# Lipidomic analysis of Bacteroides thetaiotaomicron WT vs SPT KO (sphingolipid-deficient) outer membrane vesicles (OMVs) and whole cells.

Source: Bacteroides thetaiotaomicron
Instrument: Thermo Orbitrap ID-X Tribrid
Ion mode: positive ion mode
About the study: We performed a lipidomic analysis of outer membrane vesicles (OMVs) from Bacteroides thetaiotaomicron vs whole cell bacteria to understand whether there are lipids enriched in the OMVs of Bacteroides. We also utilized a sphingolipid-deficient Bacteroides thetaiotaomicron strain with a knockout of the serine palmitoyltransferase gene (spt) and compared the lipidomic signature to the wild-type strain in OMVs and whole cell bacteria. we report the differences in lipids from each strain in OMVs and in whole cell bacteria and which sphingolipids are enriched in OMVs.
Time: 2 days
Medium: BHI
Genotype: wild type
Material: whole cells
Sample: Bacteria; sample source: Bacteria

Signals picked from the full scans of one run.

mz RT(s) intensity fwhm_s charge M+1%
310.235 229 5.4e5 2 1 14
510.400 229 4.2e5 2 1 33
466.374 229 3.5e5 2 1 21
388.342 229 2.4e5 2 1 20
256.227 229 2.3e5 2 1 24
422.348 229 2.3e5 2 1 23
428.241 229 2.2e5 2 - -
400.879 229 2.1e5 48 - -
640.463 229 1.7e5 2 1 48
278.209 229 1.4e5 2 - -
562.359 229 1.3e5 2 1 33
302.938 229 1.0e5 113 - -
290.268 229 9.5e4 2 - -
656.400 229 9.2e4 2 - -
234.950 229 9.1e4 8 - -
744.453 229 9.1e4 2 - -
497.272 229 8.6e4 3 - -
924.444 229 8.5e4 2 1 76
324.952 229 8.4e4 7 - -
386.864 229 8.3e4 16 - -
306.204 229 8.2e4 4 - -
372.347 229 5.6e5 3 1 26
554.426 229 4.0e5 2 1 36
598.452 229 2.6e5 2 - -
354.298 229 1.6e5 2 - -
606.385 229 1.5e5 2 1 20
650.411 229 1.3e5 2 1 26
257.211 229 1.3e5 3 - -
694.437 229 1.1e5 3 1 41
700.426 229 1.0e5 2 - -
586.279 230 5.4e5 2 2 60
511.251 230 3.9e5 2 1 27
506.296 230 1.6e5 3 - -
642.479 230 1.6e5 2 1 33
367.246 230 1.5e5 2 - -
630.442 230 1.4e5 4 1 33
686.505 230 1.1e5 2 - -
577.765 230 1.1e5 2 2 53
542.390 230 1.1e5 3 - -
674.469 230 4.2e5 3 1 31
282.279 230 1.5e5 2 - -
608.292 230 1.1e5 2 - -
613.247 230 7.9e4 2 - -
230.248 230 4.4e5 2 - -
441.155 230 4.4e5 2 1 23
301.285 230 2.0e5 2 - -
322.235 230 1.3e5 3 1 30
415.139 230 1.2e5 2 - -
550.268 230 8.0e4 2 - -
401.123 230 8.0e4 2 - -
344.316 231 3.9e5 2 1 23
366.298 231 3.4e5 2 1 20
343.209 231 1.4e5 2 - -
240.232 231 1.0e5 2 - -
387.108 231 7.8e4 2 - -
349.060 231 2.2e5 2 - -
270.316 231 1.2e5 2 - -
338.267 231 1.2e5 2 - -
354.285 232 4.0e5 2 1 22
612.374 232 2.9e5 2 1 40
341.232 232 2.0e5 2 - -
524.322 232 1.6e5 2 - -
420.912 232 8.7e4 16 - -
524.379 232 8.4e4 3 - -
568.406 232 8.4e4 2 - -
330.240 232 7.6e4 2 - -
269.172 232 5.3e5 2 1 14
272.241 232 5.0e5 2 1 13
656.401 232 4.3e5 2 1 35
700.427 232 4.0e5 2 1 34
744.453 232 3.5e5 2 1 48
312.233 232 3.4e5 2 1 25
295.227 232 3.2e5 2 1 21
788.479 232 2.8e5 2 1 43
409.220 232 2.6e5 2 1 20
404.264 232 2.3e5 2 1 17
568.348 232 2.2e5 2 1 32
289.288 232 2.0e5 3 - -
270.279 232 1.7e5 2 - -
646.444 232 1.5e5 1 - -
325.212 232 1.3e5 2 - -
277.216 232 1.1e5 2 - -
620.783 232 1.1e5 2 - -
229.180 232 1.1e5 2 - -
344.211 232 7.7e4 2 - -
310.272 232 7.4e4 2 - -
409.175 232 3.9e5 2 - -
256.264 232 3.6e5 2 - -
832.506 232 1.9e5 2 1 56
469.296 232 1.8e5 2 2 33
876.531 232 1.6e5 2 1 47
513.322 232 1.5e5 2 2 53
491.309 232 1.4e5 2 2 72
332.280 232 1.4e5 2 - -
920.558 232 1.1e5 2 1 64
535.335 232 1.1e5 2 2 60
224.237 232 9.6e4 2 - -
552.411 232 9.5e4 2 - -
488.899 232 7.7e4 12 - -
350.305 233 2.2e5 3 1 28
579.361 233 8.9e4 2 2 67
258.279 233 7.9e4 3 - -
508.385 233 2.2e5 2 1 25
438.876 233 1.8e5 2 - -
593.287 233 1.6e5 2 2 58
270.206 233 1.4e5 4 - -
415.188 233 9.7e4 2 - -
361.154 233 9.3e4 2 - -
528.857 233 8.3e4 2 - -
880.755 234 4.5e5 2 1 22
464.358 234 4.3e5 2 1 25
447.915 234 3.2e5 2 1 8
888.743 234 3.0e5 2 1 25
468.844 234 2.0e5 2 1 9
445.918 234 1.9e5 2 - -
878.758 234 1.3e5 2 - -
272.258 234 1.2e5 2 - -
451.909 234 1.2e5 2 - -
342.300 234 1.1e5 3 1 31
324.913 234 1.1e5 2 - -
460.858 234 9.3e4 2 - -
466.847 234 9.2e4 2 - -
395.363 234 9.1e4 2 - -
472.839 234 8.5e4 2 - -
374.363 234 8.2e4 3 - -
376.306 234 3.3e5 2 1 22
539.247 234 1.7e5 2 1 30
534.291 234 1.5e5 2 1 28
478.322 234 1.4e5 2 1 27
241.216 234 8.3e4 2 - -
365.290 235 3.3e5 3 1 23
338.267 235 1.2e5 2 1 19
420.212 235 1.2e5 3 1 27
382.317 235 5.5e5 3 1 23
368.314 235 3.9e5 2 1 22
346.332 235 3.3e5 2 1 23
313.321 235 3.0e5 2 1 19
268.263 235 2.9e5 2 1 15
257.211 235 2.8e5 3 1 17
378.322 235 2.7e5 2 1 21
257.175 235 1.6e5 4 1 14
636.305 235 1.5e5 2 2 72
688.484 235 8.7e4 3 1 35
292.263 235 7.8e4 2 - -
300.326 235 7.5e4 2 - -
238.217 235 7.4e4 2 - -
286.274 236 5.2e5 2 1 15
456.236 236 3.1e5 2 1 16
296.222 236 1.4e5 2 - -
600.432 236 8.3e4 3 1 45
715.334 236 4.7e5 2 2 82
443.183 236 9.9e4 2 - -
271.227 237 3.2e5 2 - -
458.234 237 2.2e5 2 1 24
226.253 237 1.2e5 4 1 16
336.251 237 1.0e5 2 - -
227.248 237 7.9e4 2 - -
331.188 237 4.4e5 2 1 20
277.180 237 3.5e5 2 1 19
291.195 237 2.2e5 2 1 20
423.258 237 1.1e5 2 - -
492.280 237 1.0e5 4 - -
594.161 237 1.0e5 2 1 23
279.193 237 7.5e4 2 - -
251.248 237 7.5e4 2 - -
679.323 238 1.5e5 2 2 70
395.240 238 8.9e4 5 - -
497.236 238 7.4e4 3 - -
344.256 238 3.1e5 2 1 21
367.246 238 1.8e5 2 - -
322.274 238 3.6e5 2 1 21
341.094 238 9.6e4 2 - -
406.896 238 9.5e4 16 - -
587.718 238 9.0e4 2 - -
366.285 238 7.9e4 2 - -
674.505 239 5.3e5 2 1 33
758.352 239 5.0e5 2 2 68
256.300 239 3.4e5 2 1 29
413.288 239 3.3e5 2 1 21
314.305 239 2.9e5 4 1 22
293.209 239 1.9e5 3 1 29
338.909 239 1.7e5 40 - -
482.883 239 1.6e5 12 - -
468.867 239 1.6e5 12 - -
305.220 239 1.4e5 3 - -
259.165 239 1.4e5 2 - -
335.125 239 1.3e5 2 - -
352.925 239 1.3e5 6 - -
284.295 239 1.2e5 2 - -
760.506 239 1.1e5 2 - -
346.908 239 1.0e5 12 - -
324.893 239 9.9e4 30 - -
326.305 239 9.9e4 4 1 29
434.297 239 9.4e4 2 - -
324.287 239 9.1e4 2 - -
643.313 239 9.1e4 2 2 61
565.736 239 9.0e4 2 - -
253.214 239 8.7e4 2 - -
288.922 239 7.9e4 67 - -
589.715 239 7.8e4 2 - -
256.906 239 7.5e4 5 - -
474.884 239 7.4e4 12 - -
270.921 239 9.2e4 12 - -
282.905 239 7.7e4 17 - -
337.075 239 4.6e5 2 1 17
223.064 239 4.3e5 2 - -
297.083 239 1.5e5 2 - -
297.046 239 1.5e5 2 - -
271.190 239 1.4e5 5 - -
257.033 239 1.0e5 2 - -
281.051 239 1.0e5 2 - -
253.180 239 9.2e4 5 - -
299.062 239 8.3e4 2 - -
241.038 239 7.6e4 2 - -
458.234 240 2.9e5 2 1 22
337.136 240 2.5e5 2 - -
455.100 240 1.2e5 2 - -
722.341 240 1.0e5 2 2 59
353.151 240 1.0e5 4 - -
517.070 240 9.9e4 2 - -
310.235 240 8.8e4 2 - -
311.126 240 3.6e5 2 - -
373.097 240 2.6e5 2 - -
387.113 240 1.7e5 2 - -
441.084 240 1.5e5 3 - -
593.246 240 1.3e5 2 - -
364.147 240 1.1e5 2 1 22
588.291 240 1.0e5 2 - -
503.055 240 7.7e4 2 - -
334.310 241 3.6e5 2 1 19
355.368 241 2.1e5 3 1 24
339.373 241 1.9e5 3 1 24
579.293 241 1.0e5 2 1 35
376.306 241 1.0e5 4 - -
223.097 241 9.8e4 2 - -
801.370 241 2.2e5 2 2 78
339.251 241 1.3e5 3 - -
256.264 241 5.3e5 2 1 17
441.282 241 4.7e5 4 1 23
205.086 241 1.1e5 3 - -
238.253 242 4.9e5 2 1 14
496.198 242 3.8e5 2 1 17
306.204 242 3.4e5 4 1 18
823.485 242 3.3e5 2 1 36
532.196 242 2.2e5 3 1 22
594.166 242 1.9e5 2 1 25
586.168 242 1.7e5 3 1 28
394.235 242 1.6e5 2 - -
600.183 242 1.2e5 2 - -
662.154 242 1.2e5 2 1 24
239.164 242 1.2e5 2 - -
648.138 242 9.2e4 3 - -
334.277 242 8.1e4 2 - -
431.421 242 7.4e4 2 - -
535.171 242 7.4e4 2 - -
518.180 242 5.0e5 3 1 20
456.210 242 4.8e5 2 1 21
440.358 242 3.5e5 3 1 24
327.214 242 2.8e5 3 1 13
510.214 242 2.4e5 2 1 22
580.151 242 2.3e5 2 1 23
288.269 242 2.2e5 2 1 22
861.431 242 2.0e5 2 1 46
305.232 242 1.8e5 3 1 19
845.467 242 1.3e5 2 1 51
314.269 242 1.2e5 2 - -
883.414 242 1.2e5 2 - -
322.259 242 1.2e5 3 - -
431.220 242 1.0e5 2 - -
765.861 242 8.8e4 2 - -
524.197 242 8.8e4 2 - -
240.232 242 8.3e4 3 - -
315.196 243 3.0e5 2 1 20
371.222 243 2.4e5 2 1 26
500.320 243 1.6e5 2 - -
478.337 243 9.3e4 2 - -
244.227 243 8.8e4 2 - -
277.237 243 8.6e4 2 - -
328.261 243 8.6e4 2 - -
366.285 243 3.1e5 3 1 20
321.263 243 2.1e5 2 1 13
349.258 243 1.5e5 3 1 18
338.290 243 8.6e4 2 - -
382.316 243 7.4e4 3 - -
269.248 243 1.4e5 2 1 22
844.389 243 1.4e5 2 2 108
308.256 243 1.3e5 2 - -
251.201 243 1.2e5 2 - -
423.235 244 1.5e5 2 - -
301.216 244 1.0e5 2 1 28
418.280 244 9.7e4 2 - -
343.131 244 2.8e5 2 1 16
298.347 244 2.5e5 2 1 19
401.167 244 2.1e5 2 1 18
405.102 244 1.3e5 2 1 19
321.149 244 1.1e5 2 - -
340.282 244 1.0e5 2 - -
419.118 244 9.3e4 2 - -
487.105 244 9.2e4 2 - -
437.128 244 8.2e4 3 - -
374.327 244 8.2e4 2 - -
429.162 244 8.2e4 2 - -
549.076 244 8.0e4 2 - -
499.099 244 7.5e4 2 - -
332.331 244 7.5e4 2 - -
318.300 245 4.0e5 2 1 18
315.157 245 1.6e5 4 1 17
456.272 245 1.4e5 2 1 22
607.302 245 1.3e5 2 2 61
473.089 245 1.3e5 2 - -
369.141 245 8.8e4 2 - -
241.264 245 7.4e4 2 - -
732.547 245 2.7e5 3 1 39
372.347 245 1.3e5 3 1 16
310.201 245 1.1e5 2 - -
293.174 245 1.1e5 7 - -
367.167 245 8.1e4 2 - -
350.267 245 5.0e5 2 1 19
352.321 245 4.5e5 4 1 22
285.242 245 2.8e5 2 1 13
228.196 245 1.9e5 3 1 16
320.256 245 1.7e5 3 - -
267.172 246 2.9e5 2 1 15
413.230 246 1.2e5 2 1 21
318.279 246 1.2e5 2 - -
324.251 246 4.1e5 2 1 17
302.269 246 3.1e5 2 1 15
317.157 246 2.1e5 5 1 10
887.407 246 9.6e4 2 2 102
280.261 247 3.8e5 2 1 18
273.185 247 2.5e5 2 1 18
339.251 247 1.8e5 2 1 19
310.235 247 1.4e5 2 1 17
313.274 247 1.3e5 2 1 18
267.229 247 8.5e4 2 - -
281.248 247 7.9e4 2 - -
383.204 247 3.5e5 2 1 17
417.309 247 2.5e5 2 1 35
395.327 247 2.5e5 2 - -
361.222 247 1.8e5 2 1 13
360.347 247 2.8e5 2 1 21
403.280 247 1.1e5 2 - -
329.317 247 1.0e5 3 - -
311.219 248 4.7e5 2 1 19
333.201 248 1.9e5 2 - -
225.221 248 1.8e5 2 1 12
395.172 248 1.6e5 2 1 19
650.320 248 1.5e5 2 2 71
373.190 248 1.5e5 2 1 18
387.206 248 1.4e5 2 1 19
409.188 248 9.2e4 2 - -
463.159 248 9.2e4 2 - -
539.145 248 7.6e4 2 - -
355.224 248 4.2e5 2 1 20
291.253 248 1.7e5 3 1 17
410.311 248 7.4e4 3 - -
335.279 249 2.3e5 4 1 17
352.306 249 1.3e5 4 1 19
413.123 249 8.4e4 7 - -
396.332 249 8.2e4 4 1 21
371.241 249 4.8e5 2 1 21
527.262 249 1.7e5 2 1 24
249.185 249 1.6e5 7 - -
454.338 249 8.2e4 2 - -
267.195 249 3.9e5 6 1 18
414.285 249 1.4e5 2 - -
391.141 249 1.2e5 7 - -
355.179 249 9.6e4 6 - -
498.364 249 7.6e4 2 - -
469.277 250 1.6e5 6 - -
370.332 250 2.8e5 2 1 24
324.251 250 1.6e5 2 1 18
329.170 250 1.1e5 6 1 20
316.248 250 9.9e4 4 - -
307.188 251 2.9e5 6 - -
502.338 251 2.2e5 2 1 24
590.390 251 1.8e5 2 1 25
546.364 251 1.7e5 2 1 30
273.206 251 1.5e5 2 1 16
327.253 251 1.4e5 2 - -
470.251 251 1.3e5 2 1 19
286.209 251 1.2e5 7 - -
814.520 251 1.1e5 2 1 48
298.238 251 1.1e5 7 1 17
453.369 251 1.1e5 2 1 30
297.204 251 1.1e5 2 - -
400.237 251 1.0e5 2 - -
367.246 251 1.0e5 3 - -
670.538 251 9.5e4 2 - -
405.156 251 9.4e4 6 - -
343.188 251 8.0e4 2 - -
295.188 251 7.8e4 2 - -
256.263 251 7.8e4 3 - -
315.157 251 7.7e4 4 - -
322.272 251 2.2e5 5 1 18
693.338 251 1.4e5 2 2 103
686.533 251 1.4e5 2 1 37
498.400 251 1.3e5 3 1 37
482.882 251 1.2e5 11 - -
634.416 251 1.1e5 2 1 30
